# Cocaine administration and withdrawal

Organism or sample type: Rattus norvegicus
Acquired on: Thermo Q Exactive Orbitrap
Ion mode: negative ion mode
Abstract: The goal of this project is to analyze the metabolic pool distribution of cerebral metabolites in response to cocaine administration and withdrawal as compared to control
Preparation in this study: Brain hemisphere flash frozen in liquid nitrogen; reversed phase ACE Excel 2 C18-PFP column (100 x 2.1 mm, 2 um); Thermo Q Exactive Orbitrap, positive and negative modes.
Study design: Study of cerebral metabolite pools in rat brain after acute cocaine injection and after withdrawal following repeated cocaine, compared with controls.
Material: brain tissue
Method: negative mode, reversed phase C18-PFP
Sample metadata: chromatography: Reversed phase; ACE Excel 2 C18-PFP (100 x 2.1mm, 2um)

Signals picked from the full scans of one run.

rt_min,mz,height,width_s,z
5.69,424.4,5.6e3,3,-
5.70,584.0,4.3e4,2,1
5.70,245.3,3.3e4,2,1
5.70,938.0,1.7e4,3,-
5.70,810.0,1.7e4,2,-
5.70,861.3,1.7e4,3,-
5.70,912.8,1.7e4,2,-
5.70,964.8,1.5e4,3,-
5.70,943.1,8.8e3,2,-
5.70,927.2,7.6e3,3,-
5.70,961.5,6.2e3,3,-
5.70,546.2,6.0e3,3,-
5.71,521.9,1.1e4,3,-
5.71,423.4,1.0e4,2,-
5.71,141.1,7.7e3,2,-
5.71,597.2,6.9e3,3,-
5.71,747.4,5.8e3,4,-
5.72,543.7,3.7e4,4,-
5.72,336.4,2.7e4,3,-
5.72,981.3,2.0e4,3,-
5.72,280.4,1.5e4,4,-
5.72,653.2,1.1e4,6,-
5.72,449.5,7.5e3,2,-
5.72,471.4,7.1e3,4,-
5.72,385.2,5.7e3,3,-
5.72,335.4,5.1e4,3,-
5.72,300.6,4.9e4,2,-
5.72,324.9,4.6e4,4,-
5.72,699.4,2.2e4,3,-
5.72,523.5,1.8e4,2,-
5.72,373.0,1.6e4,6,-
5.72,789.4,1.6e4,5,-
5.72,357.1,1.5e4,4,-
5.72,367.7,1.4e4,3,-
5.72,275.3,1.3e4,2,-
5.72,775.9,1.3e4,3,-
5.72,566.4,1.1e4,4,-
5.72,448.5,1.1e4,4,-
5.72,197.1,9.2e3,9,-
5.72,572.5,6.5e3,2,-
5.73,349.0,4.7e4,2,-
5.73,575.5,2.6e4,4,-
5.73,437.5,1.7e4,2,-
5.73,540.8,1.6e4,2,-
5.73,355.4,1.0e4,4,-
5.73,483.3,8.7e3,2,-
5.73,343.2,8.0e3,6,-
5.73,866.2,6.2e3,4,-
5.73,720.8,5.6e3,3,-
5.73,560.7,4.8e4,7,-
5.73,980.4,4.6e4,3,-
5.73,517.5,3.9e4,3,-
5.73,574.1,2.6e4,2,-
5.73,578.1,2.2e4,2,-
5.73,457.4,2.0e4,2,-
5.73,409.3,1.9e4,5,-
5.73,710.4,1.7e4,3,-
5.73,382.3,8.7e3,2,-
5.73,682.6,7.8e3,2,-
5.73,520.5,7.7e3,4,-
5.73,105.0,6.9e3,6,-
5.73,489.4,6.8e3,2,-
5.73,344.0,6.2e3,2,-
5.74,583.9,4.2e4,2,-
5.74,710.8,3.3e4,2,-
5.74,563.0,3.0e4,3,-
5.74,693.5,1.8e4,4,-
5.74,528.4,1.3e4,2,1
5.74,500.3,1.3e4,3,-
5.74,995.2,9.8e3,2,-
5.74,585.5,8.8e3,2,-
5.74,337.4,7.7e3,6,-
5.74,151.0,7.0e3,2,-
5.75,459.4,4.1e4,5,1
5.75,496.4,2.7e4,2,1
5.75,518.5,2.4e4,4,-
5.75,634.9,2.0e4,6,-
5.75,731.5,1.6e4,8,-
5.75,535.6,1.3e4,5,-
5.75,691.8,1.2e4,7,-
5.75,657.7,1.1e4,6,-
5.75,607.1,1.1e4,2,-
5.75,616.0,1.0e4,2,-
5.75,791.4,9.9e3,2,-
5.76,433.3,4.7e4,4,-
5.76,645.8,4.6e4,3,-
5.76,997.3,4.6e4,2,1
5.76,861.6,3.4e4,4,-
5.76,466.4,3.4e4,2,1
5.76,900.6,2.6e4,9,-
5.76,434.3,2.5e4,2,-
5.76,687.4,1.8e4,4,-
5.76,929.2,1.3e4,4,-
5.76,985.9,1.3e4,5,-
5.76,967.3,1.2e4,2,-
5.76,701.5,1.1e4,4,-
5.76,540.3,1.0e4,4,-
5.76,530.6,8.6e3,5,-
5.76,950.3,8.6e3,3,-
5.76,984.4,7.7e3,3,-
